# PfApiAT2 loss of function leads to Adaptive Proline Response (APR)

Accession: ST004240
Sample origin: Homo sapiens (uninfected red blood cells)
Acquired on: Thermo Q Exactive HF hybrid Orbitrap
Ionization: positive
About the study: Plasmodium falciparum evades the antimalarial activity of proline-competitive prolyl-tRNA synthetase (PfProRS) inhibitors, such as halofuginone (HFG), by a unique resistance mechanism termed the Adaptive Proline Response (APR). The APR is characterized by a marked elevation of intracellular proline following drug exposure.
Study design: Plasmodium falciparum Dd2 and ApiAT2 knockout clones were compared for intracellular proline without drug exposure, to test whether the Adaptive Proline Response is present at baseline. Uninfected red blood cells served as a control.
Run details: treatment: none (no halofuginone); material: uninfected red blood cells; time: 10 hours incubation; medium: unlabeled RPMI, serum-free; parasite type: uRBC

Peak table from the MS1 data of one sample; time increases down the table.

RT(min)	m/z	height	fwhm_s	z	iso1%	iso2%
13.56	186.215	2.6e5	4	-	-	-
13.59	756.996	2.9e5	2	-	-	-
13.59	228.195	2.7e5	9	-	-	-
13.61	214.080	3.0e5	16	-	-	-
13.62	765.652	2.6e5	1	-	-	-
13.63	720.715	3.2e5	2	-	-	-
13.64	722.239	3.0e5	4	-	-	-
13.64	765.502	4.1e5	4	-	-	-
13.64	757.796	3.2e5	3	-	-	-
13.64	658.827	2.8e5	2	-	-	-
13.65	765.552	2.5e5	5	-	-	-
13.66	631.167	3.7e5	2	-	-	-
13.66	722.143	3.1e5	1	-	-	-
13.66	797.579	3.0e5	2	-	-	-
13.66	719.378	2.6e5	2	-	-	-
13.66	722.379	5.3e5	1	-	-	-
13.66	758.296	3.5e5	2	2	96	-
13.66	793.153	2.5e5	4	-	-	-
13.66	631.125	3.9e5	2	-	-	-
13.66	689.591	3.1e5	2	-	-	-
13.66	722.665	2.9e5	1	-	-	-
13.67	728.956	3.5e5	2	-	-	-
13.67	799.579	3.4e5	2	-	-	-
13.67	728.907	4.6e5	3	-	-	-
13.67	722.189	3.1e5	4	-	-	-
13.67	759.498	3.0e5	5	-	-	-
13.68	756.397	5.1e5	2	-	-	-
13.68	798.311	3.4e5	3	-	-	-
13.68	794.468	2.9e5	1	-	-	-
13.68	765.353	3.7e5	3	-	-	-
13.68	658.826	3.7e5	1	-	-	-
13.68	758.247	3.7e5	2	-	-	-
13.68	753.548	3.6e5	3	-	-	-
13.68	765.402	3.5e5	5	-	-	-
13.68	723.143	3.0e5	2	-	-	-
13.68	729.050	2.6e5	3	-	-	-
13.68	717.619	2.6e5	2	-	-	-
13.69	720.669	6.1e5	2	-	-	-
13.69	753.646	4.7e5	3	-	-	-
13.69	755.500	2.9e5	2	-	-	-
